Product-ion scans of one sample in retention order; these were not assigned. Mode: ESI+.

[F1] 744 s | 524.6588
239.2231 ... 5
241.0887 ... 4
246.2133 ... 5
313.2599 ... 84
314.1768 ... 12
327.1366 ... 7
331.2924 ... 10
357.8115 ... 14
359.1807 ... 100
359.6921 ... 34
360.1971 ... 43
360.7147 ... 12
361.1574 ... 7
461.1511 ... 4
479.2646 ... 19
480.3236 ... 5
509.3870 ... 4
515.3030 ... 6

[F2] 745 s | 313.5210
109.1107 ... 20
110.0901 ... 7
110.9307 ... 6
123.1023 ... 9
125.1411 ... 5
149.0637 ... 5
157.1367 ... 4
179.1783 ... 5
203.0843 ... 5
239.1466 ... 29
257.3244 ... 24
267.1529 ... 8
276.9281 ... 5
286.2887 ... 8
296.3535 ... 100
300.0539 ... 8

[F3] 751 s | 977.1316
354.2921 ... 16
467.3359 ... 5
510.3176 ... 10
580.3242 ... 8
623.3163 ... 8
637.3687 ... 25
638.3742 ... 9
750.4924 ... 17
751.4738 ... 7
806.5847 ... 10
863.5933 ... 100
864.5074 ... 47
948.6036 ... 23
949.6693 ... 11

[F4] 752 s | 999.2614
801.5996 ... 4
857.6243 ... 5
858.7009 ... 10
884.6074 ... 5
885.6002 ... 9
886.6074 ... 7
900.5289 ... 5
913.4435 ... 9
914.5765 ... 9
970.7156 ... 94
971.6611 ... 100
972.6686 ... 56
980.6844 ... 5
981.6463 ... 5

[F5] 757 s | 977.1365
354.2945 ... 13
467.3573 ... 5
510.3150 ... 7
580.4095 ... 6
623.3542 ... 12
637.3876 ... 27
638.3669 ... 8
750.4904 ... 21
751.4396 ... 7
806.5028 ... 7
863.5648 ... 100
864.5316 ... 42
948.6251 ... 17
949.6462 ... 12

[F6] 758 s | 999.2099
724.4464 ... 5
801.5593 ... 6
857.6037 ... 6
858.6622 ... 5
867.6179 ... 4
884.6219 ... 9
885.6192 ... 8
886.6021 ... 9
913.6564 ... 5
914.6313 ... 9
970.6932 ... 84
971.6678 ... 100
972.6099 ... 28
972.7911 ... 4
980.6804 ... 6
981.7158 ... 7

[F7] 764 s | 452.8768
172.2213 ... 4
184.1919 ... 4
312.3860 ... 100

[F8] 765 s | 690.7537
232.1152 ... 8
296.3643 ... 11
336.1213 ... 39
350.2084 ... 65
351.2032 ... 18
368.1364 ... 7
369.2020 ... 9
462.2905 ... 17
463.3289 ... 21
464.2146 ... 10
477.3173 ... 21
478.2145 ... 11
516.7664 ... 6
523.8278 ... 6
563.2740 ... 100
564.2599 ... 38
565.2733 ... 10
576.3093 ... 30
577.2729 ... 81
578.2211 ... 28
631.4789 ... 7
636.2061 ... 6
651.2222 ... 7
671.2368 ... 7
671.6077 ... 8
672.4030 ... 7
681.3656 ... 7
688.6124 ... 9

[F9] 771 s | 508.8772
256.2574 ... 100
257.2430 ... 15
267.1204 ... 4
270.3301 ... 10
298.3220 ... 4
340.3625 ... 22
354.4031 ... 15
408.1866 ... 7
410.1841 ... 8
477.2319 ... 4
493.2776 ... 5

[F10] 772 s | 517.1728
314.0843 ... 13
329.1375 ... 26
333.2054 ... 19
361.1606 ... 20
361.7022 ... 17
362.1227 ... 13
362.6992 ... 15
376.1476 ... 16
389.6629 ... 16
390.1650 ... 16
417.7564 ... 33
418.7406 ... 23
431.1702 ... 13
439.2921 ... 33
446.2296 ... 30
447.7596 ... 18
473.8976 ... 13
475.7486 ... 17
493.7133 ... 14
494.2154 ... 13
501.2394 ... 16
502.2823 ... 13
502.7466 ... 19
503.2692 ... 39
507.7289 ... 39
508.2306 ... 29
509.2475 ... 18
515.4536 ... 100

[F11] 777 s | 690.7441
363.2556 ... 7
462.2834 ... 53
463.2849 ... 16
477.2473 ... 9
576.2956 ... 100
577.2960 ... 25
578.3311 ... 6
591.2759 ... 27
592.2390 ... 6
662.3854 ... 6

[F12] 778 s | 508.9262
256.2672 ... 100
257.2870 ... 19
270.2798 ... 9
326.2753 ... 6
340.2932 ... 16
354.3374 ... 10
382.3686 ... 6
397.3120 ... 6
493.3000 ... 13

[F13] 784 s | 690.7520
363.2404 ... 7
431.2727 ... 5
462.2470 ... 62
463.2820 ... 14
464.2482 ... 4
477.2567 ... 14
478.1996 ... 5
545.3125 ... 4
576.2913 ... 100
577.3291 ... 30
591.2667 ... 23
592.2876 ... 8
663.3918 ... 5

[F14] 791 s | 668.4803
224.0938 ... 10
346.1287 ... 4
445.2657 ... 100
446.2207 ... 14
453.1733 ... 4
469.2356 ... 5
470.2457 ... 6
597.6189 ... 4
631.3821 ... 4
633.2556 ... 4
649.3901 ... 6
650.2376 ... 8
650.5669 ... 8

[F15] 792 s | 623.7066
493.2298 ... 39
494.1947 ... 10
511.2208 ... 100
512.1865 ... 28
513.2029 ... 18

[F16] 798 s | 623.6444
481.2285 ... 9
493.2715 ... 13
511.2142 ... 100
512.2100 ... 29
513.2259 ... 25
551.2813 ... 5
552.4867 ... 4
575.5007 ... 4
593.2085 ... 21
604.4485 ... 5
605.0244 ... 5
605.3324 ... 6
606.5347 ... 7

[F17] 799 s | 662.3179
218.1197 ... 5
336.1536 ... 56
337.1596 ... 14
354.2114 ... 7
380.3347 ... 4
449.2626 ... 32
495.1794 ... 6
549.2369 ... 100
550.2498 ... 28
551.2404 ... 24
607.2885 ... 33
645.2500 ... 4
660.5428 ... 4

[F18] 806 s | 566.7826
254.1474 ... 4
341.3234 ... 72
342.3270 ... 15
359.2372 ... 6
385.7827 ... 7
386.2969 ... 5
387.2325 ... 100
387.7174 ... 39
388.2155 ... 45
388.7085 ... 18
389.2024 ... 6
415.1906 ... 7
507.2646 ... 6

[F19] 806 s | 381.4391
133.1156 ... 52
157.0531 ... 73
189.9266 ... 13
196.1474 ... 53
214.2717 ... 90
237.2359 ... 8
240.2409 ... 28
242.0824 ... 18
250.1042 ... 4
257.1728 ... 15
261.2098 ... 31
285.3023 ... 13
295.2094 ... 100
310.1764 ... 19
339.2269 ... 48
361.0226 ... 58
361.2549 ... 15
365.1782 ... 43
377.1785 ... 69
379.3964 ... 18

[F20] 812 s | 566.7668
341.3109 ... 53
342.3405 ... 18
359.1891 ... 8
385.7483 ... 6
387.2346 ... 100
387.7362 ... 32
388.2092 ... 32
388.7314 ... 18
415.2329 ... 4
507.2359 ... 5

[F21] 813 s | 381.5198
159.1156 ... 27
213.1484 ... 27
221.1468 ... 30
249.1950 ... 35
265.2720 ... 27
267.1559 ... 95
269.2087 ... 31
271.1781 ... 51
276.9591 ... 55
294.0536 ... 34
325.1783 ... 29
339.0174 ... 85
345.1959 ... 51
350.1846 ... 36
350.3321 ... 38
358.1779 ... 29
359.7655 ... 100
361.9828 ... 65
363.2414 ... 64
364.2401 ... 27
365.3065 ... 46
368.2276 ... 46
372.9365 ... 30

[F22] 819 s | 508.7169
256.2810 ... 100
257.2889 ... 17
270.2801 ... 6
326.3703 ... 5
340.3643 ... 17
354.3685 ... 11
355.3909 ... 4
368.3836 ... 4
463.2357 ... 5

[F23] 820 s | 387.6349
121.1598 ... 6
122.1352 ... 100
123.0519 ... 6
148.0537 ... 9
163.1805 ... 5
204.1472 ... 9
218.1052 ... 19
232.0895 ... 5
232.9958 ... 14
239.1442 ... 6
241.0143 ... 6
246.2070 ... 10
247.2092 ... 20
254.1078 ... 12
261.1309 ... 6
265.2665 ... 10
274.2511 ... 6
276.1270 ... 6
288.2549 ... 7
289.0956 ... 6
302.2901 ... 14
316.2530 ... 7
329.0386 ... 5
330.2621 ... 6
331.2039 ... 6
341.3264 ... 76
342.2654 ... 20
368.3514 ... 16

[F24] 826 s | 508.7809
256.2537 ... 100
257.2427 ... 17
340.3881 ... 17
354.3574 ... 10
355.3549 ... 4

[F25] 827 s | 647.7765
235.0121 ... 11
291.0697 ... 10
329.1862 ... 11
347.1435 ... 15
385.2140 ... 35
386.2837 ... 10
403.2596 ... 5
441.2919 ... 100
442.2644 ... 41
443.3075 ... 6
535.2650 ... 12
536.3055 ... 4
591.3518 ... 59
592.3380 ... 24

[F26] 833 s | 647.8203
235.0153 ... 5
273.1162 ... 5
291.0526 ... 9
329.1540 ... 7
347.1574 ... 14
372.4406 ... 4
385.1690 ... 30
386.2720 ... 7
441.2676 ... 100
442.2903 ... 28
591.3236 ... 41
592.2588 ... 16
613.3011 ... 10
630.5278 ... 4

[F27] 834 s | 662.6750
218.1152 ... 11
336.1531 ... 56
337.0872 ... 11
354.1361 ... 6
449.2452 ... 19
450.2158 ... 4
495.2328 ... 12
496.2194 ... 4
543.3613 ... 8
549.2535 ... 100
550.2610 ... 28
551.2649 ... 48
552.3088 ... 9
607.2864 ... 54
608.3000 ... 13
640.3851 ... 4
641.3383 ... 5
643.4446 ... 4
660.4917 ... 8

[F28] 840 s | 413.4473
171.0250 ... 14
188.9765 ... 14
301.1349 ... 100
302.1399 ... 14

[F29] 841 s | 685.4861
305.1580 ... 8
451.2773 ... 11
452.3162 ... 7
507.4327 ... 10
566.2634 ... 16
573.4391 ... 7
613.7372 ... 7
615.2666 ... 12
628.3849 ... 13
640.3237 ... 100
641.2673 ... 46
642.0007 ... 13
645.3973 ... 8
649.3074 ... 15
651.3333 ... 10
660.6786 ... 8
661.0437 ... 8
663.5856 ... 8
665.5131 ... 10
666.3585 ... 7
667.2234 ... 7
675.3087 ... 18
676.2643 ... 8
679.3708 ... 16
680.3851 ... 11
681.5122 ... 36
682.4554 ... 29
683.4451 ... 30

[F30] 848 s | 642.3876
196.1223 ... 45
210.0728 ... 34
215.1155 ... 24
227.0847 ... 20
243.1443 ... 28
276.0499 ... 32
283.2450 ... 37
356.3656 ... 26
428.2902 ... 34
465.0227 ... 26
483.7095 ... 32
492.3044 ... 31
501.3344 ... 21
505.1945 ... 24
505.5658 ... 24
514.4323 ... 22
527.2421 ... 36
541.4297 ... 40
569.2760 ... 33
579.9247 ... 21
584.2401 ... 27
601.4546 ... 22
612.2563 ... 37
613.1678 ... 27
623.9599 ... 40
631.8269 ... 100
638.2414 ... 21
640.3961 ... 35

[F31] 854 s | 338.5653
109.1481 ... 12
111.1334 ... 5
121.1234 ... 5
123.1194 ... 7
135.1632 ... 15
149.1674 ... 13
153.1273 ... 6
156.1549 ... 5
177.1427 ... 6
191.1085 ... 8
193.1732 ... 7
205.1711 ... 10
211.1829 ... 4
212.2126 ... 9
219.2302 ... 6
226.2202 ... 5
233.1699 ... 5
240.2043 ... 6
247.2062 ... 4
254.1974 ... 7
268.2042 ... 7
282.2714 ... 5
296.3464 ... 4
303.2960 ... 100
304.2995 ... 27
320.9387 ... 5
321.2724 ... 100
322.2789 ... 21

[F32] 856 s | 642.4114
196.1305 ... 100
197.1132 ... 18
214.1144 ... 49
283.2739 ... 16
284.2392 ... 22
312.3140 ... 12
329.1476 ... 12
387.3854 ... 15
401.2819 ... 18
427.2231 ... 46
523.2763 ... 12
527.1942 ... 28
528.2158 ... 13
529.2582 ... 15
567.4366 ... 13
577.4175 ... 13
596.3470 ... 14
598.4869 ... 13
601.4216 ... 18
606.1626 ... 14
622.4592 ... 20
623.4126 ... 25
624.3184 ... 22
624.9995 ... 14
625.2437 ... 30
626.2570 ... 15
631.8547 ... 12
640.2780 ... 34

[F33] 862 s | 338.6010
111.1321 ... 11
114.1008 ... 5
123.1438 ... 5
135.1273 ... 7
149.0852 ... 12
153.1399 ... 5
163.1852 ... 4
170.1186 ... 4
177.1346 ... 7
189.0435 ... 7
198.1667 ... 5
205.1664 ... 11
219.2187 ... 8
224.1052 ... 5
231.0263 ... 4
233.2491 ... 5
240.2433 ... 6
247.2913 ... 6
249.0118 ... 4
254.2711 ... 5
267.0309 ... 12
268.2308 ... 19
296.2573 ... 10
302.2093 ... 4
303.3023 ... 96
304.2489 ... 16
321.3153 ... 100
322.2726 ... 17

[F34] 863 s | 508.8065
256.2408 ... 100
257.2404 ... 18
268.2110 ... 7
270.3127 ... 8
296.2022 ... 6
326.3101 ... 8
340.4108 ... 15
341.4057 ... 6
354.3091 ... 7
368.3218 ... 4
452.4177 ... 5
464.2823 ... 6
491.2088 ... 4
491.3817 ... 4
497.1810 ... 5

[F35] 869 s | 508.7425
189.0329 ... 5
256.2737 ... 100
257.2649 ... 13
270.3006 ... 12
283.1544 ... 8
295.1633 ... 7
312.3016 ... 4
326.3946 ... 8
340.3521 ... 16
341.3145 ... 5
347.2233 ... 6
354.3110 ... 8
355.3179 ... 4
491.4063 ... 10
492.5435 ... 7

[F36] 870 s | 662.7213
218.0843 ... 8
336.1570 ... 52
337.1516 ... 16
338.1613 ... 5
354.1978 ... 6
355.1980 ... 4
449.2130 ... 27
450.1937 ... 5
489.2879 ... 5
549.2615 ... 100
550.2650 ... 40
551.2444 ... 16
607.3185 ... 19
608.3159 ... 5

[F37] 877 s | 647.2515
337.2258 ... 5
339.2083 ... 6
527.3353 ... 31
528.4042 ... 11
601.4558 ... 43
602.4825 ... 15
645.4263 ... 100

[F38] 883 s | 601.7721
245.2239 ... 31
265.1664 ... 25
319.1320 ... 21
329.1901 ... 22
337.2686 ... 23
418.3224 ... 21
483.3425 ... 89
487.3552 ... 28
488.2530 ... 19
489.2967 ... 77
490.3613 ... 34
502.3039 ... 23
503.3351 ... 19
509.4854 ... 35
527.4951 ... 55
528.5063 ... 35
532.3723 ... 27
533.2267 ... 38
541.2982 ... 27
543.2577 ... 26
545.4368 ... 100
546.4720 ... 52
557.3390 ... 26
566.5225 ... 28
582.4148 ... 43
583.6011 ... 47
584.3698 ... 90
585.2574 ... 22

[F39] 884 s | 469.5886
215.1573 ... 29
229.2726 ... 31
270.2440 ... 43
272.2330 ... 55
281.1484 ... 25
283.0580 ... 55
311.2422 ... 33
312.3295 ... 37
314.3553 ... 27
314.7503 ... 41
322.0731 ... 44
329.1162 ... 32
342.3323 ... 33
359.2821 ... 34
368.2941 ... 46
386.2838 ... 26
407.7411 ... 25
409.3389 ... 61
410.4226 ... 52
421.3030 ... 43
425.5073 ... 24
427.1259 ... 30
429.2488 ... 47
435.0249 ... 25
442.3034 ... 30
450.2781 ... 69
451.2755 ... 95
452.3678 ... 100

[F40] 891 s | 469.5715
175.0474 ... 31
270.3363 ... 24
283.1712 ... 53
296.2850 ... 28
297.2422 ... 28
300.1989 ... 35
337.2070 ... 34
338.2352 ... 27
339.0951 ... 77
345.3656 ... 35
359.1584 ... 26
365.2549 ... 63
368.3499 ... 25
381.1844 ... 36
383.1508 ... 28
392.3600 ... 25
410.2866 ... 32
415.2650 ... 27
423.1998 ... 24
425.3610 ... 71
428.2828 ... 29
435.3883 ... 51
438.4098 ... 30
450.4267 ... 64
451.0139 ... 44
451.3049 ... 90
452.3339 ... 100
453.2354 ... 43

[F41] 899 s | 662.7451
218.1221 ... 9
336.1403 ... 55
337.1484 ... 12
354.1729 ... 8
449.2123 ... 16
450.2670 ... 5
489.3595 ... 6
549.2419 ... 100
550.2435 ... 33
551.2808 ... 20
607.3085 ... 23
608.2838 ... 4

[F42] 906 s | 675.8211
232.1731 ... 15
285.0601 ... 32
336.1438 ... 100
337.1121 ... 23
339.2025 ... 16
350.1392 ... 34
351.1952 ... 18
389.1512 ... 55
419.1531 ... 71
449.2964 ... 19
463.3066 ... 35
541.3092 ... 85
542.1859 ... 14
542.3954 ... 29
549.2442 ... 68
563.2038 ... 86
563.4629 ... 21
564.2102 ... 55
616.3348 ... 14
619.2920 ... 29
619.8926 ... 41
620.3280 ... 50
620.9153 ... 30
630.1227 ... 14
657.3530 ... 38
658.4185 ... 25
673.0582 ... 19
673.7134 ... 16

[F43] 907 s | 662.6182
218.1175 ... 9
336.1619 ... 59
337.1498 ... 12
354.1746 ... 8
449.1801 ... 20
450.2908 ... 10
489.2827 ... 6
495.2486 ... 5
549.2468 ... 100
550.2296 ... 38
551.2821 ... 16
607.2762 ... 17

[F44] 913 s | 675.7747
218.0583 ... 6
236.1695 ... 8
336.1745 ... 55
337.1426 ... 10
350.1927 ... 32
351.1219 ... 7
419.1498 ... 11
449.2962 ... 11
463.1942 ... 18
464.3235 ... 6
481.2331 ... 9
502.4849 ... 7
541.2892 ... 20
542.2925 ... 7
549.2889 ... 38
550.1831 ... 7
562.6356 ... 12
563.2723 ... 100
564.2686 ... 11
616.5267 ... 6
629.4977 ... 6
656.5196 ... 10
658.4467 ... 6
672.3909 ... 7
672.7365 ... 24
673.0735 ... 80
673.4142 ... 63
673.7465 ... 8

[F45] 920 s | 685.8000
196.0456 ... 13
311.2405 ... 5
349.1471 ... 8
443.3032 ... 5
498.2718 ... 6
573.4629 ... 7
574.8658 ... 5
579.1162 ... 4
599.0787 ... 7
615.4783 ... 8
616.3750 ... 6
617.4594 ... 8
619.6467 ... 5
637.9279 ... 12
639.6207 ... 4
640.3305 ... 100
641.2619 ... 28
642.2900 ... 5
644.1508 ... 7
667.5529 ... 6
683.3019 ... 8
683.6996 ... 6

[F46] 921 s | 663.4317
495.2510 ... 16
496.2507 ... 6
549.3241 ... 5
551.3073 ... 75
552.2853 ... 31
607.2954 ... 100
608.2876 ... 43

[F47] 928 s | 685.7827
196.1782 ... 7
283.2717 ... 6
428.9637 ... 11
445.0533 ... 6
483.3968 ... 8
498.1229 ... 7
510.3975 ... 9
573.3356 ... 4
615.2408 ... 5
616.3343 ... 4
619.7966 ... 5
627.4597 ... 8
629.2590 ... 6
633.9657 ... 21
639.8182 ... 4
640.2830 ... 100
640.8989 ... 5
641.2380 ... 25
642.5221 ... 9
654.8657 ... 7
666.1468 ... 8
666.6788 ... 4
667.3415 ... 10
669.4280 ... 8
675.4598 ... 4
680.9280 ... 9
683.4369 ... 20

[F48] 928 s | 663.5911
336.1483 ... 6
495.2497 ... 14
496.2197 ... 5
549.2800 ... 14
551.2643 ... 70
552.2802 ... 24
607.3047 ... 100
608.2906 ... 33
609.2769 ... 4

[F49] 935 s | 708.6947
607.3165 ... 26
608.3497 ... 11
663.4004 ... 100
664.3570 ... 43

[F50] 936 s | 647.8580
265.2071 ... 6
291.0969 ... 8
322.0388 ... 10
335.1715 ... 5
336.1370 ... 12
337.2630 ... 97
338.2479 ... 24
339.2341 ... 100
340.2617 ... 28
365.2009 ... 10
393.1361 ... 7
411.1734 ... 12
435.3199 ... 8
481.2677 ... 7
484.8033 ... 5
515.2671 ... 20
516.3002 ... 22
516.7533 ... 5
517.2682 ... 20
563.3364 ... 9
577.2534 ... 13
581.3267 ... 10
601.1608 ... 13
601.4492 ... 28
602.4265 ... 5
619.3716 ... 6
620.3524 ... 5
630.4638 ... 6

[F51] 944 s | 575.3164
175.1574 ... 19
235.1064 ... 39
238.8925 ... 22
255.1641 ... 19
281.1758 ... 18
291.1470 ... 17
305.2127 ... 17
313.1418 ... 17
393.1437 ... 100
394.2378 ... 17
403.2202 ... 23
428.1783 ... 17
463.3370 ... 27
465.3838 ... 19
504.5354 ... 17
507.5566 ... 17
514.3929 ... 25
529.2173 ... 22
531.1320 ... 76
533.0361 ... 17
543.3315 ... 65
553.3057 ... 26
556.5032 ... 38
557.0205 ... 18
557.4050 ... 53
558.4797 ... 26
559.2176 ... 56
573.3586 ... 67

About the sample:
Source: Fungi
Instrument: amaZon X
Preparation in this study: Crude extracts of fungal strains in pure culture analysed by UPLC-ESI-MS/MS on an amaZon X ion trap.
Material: crude extract of pure fungal culture
Setting: root endosphere isolate
Method: UPLC-ESI-MS/MS, amaZon X
Project: Metabolomics-based chemotaxonomy of root endophytic fungi - UPLC-ESI-MS/MS dataset
Keywords: Endophytes, Fungi
Accession: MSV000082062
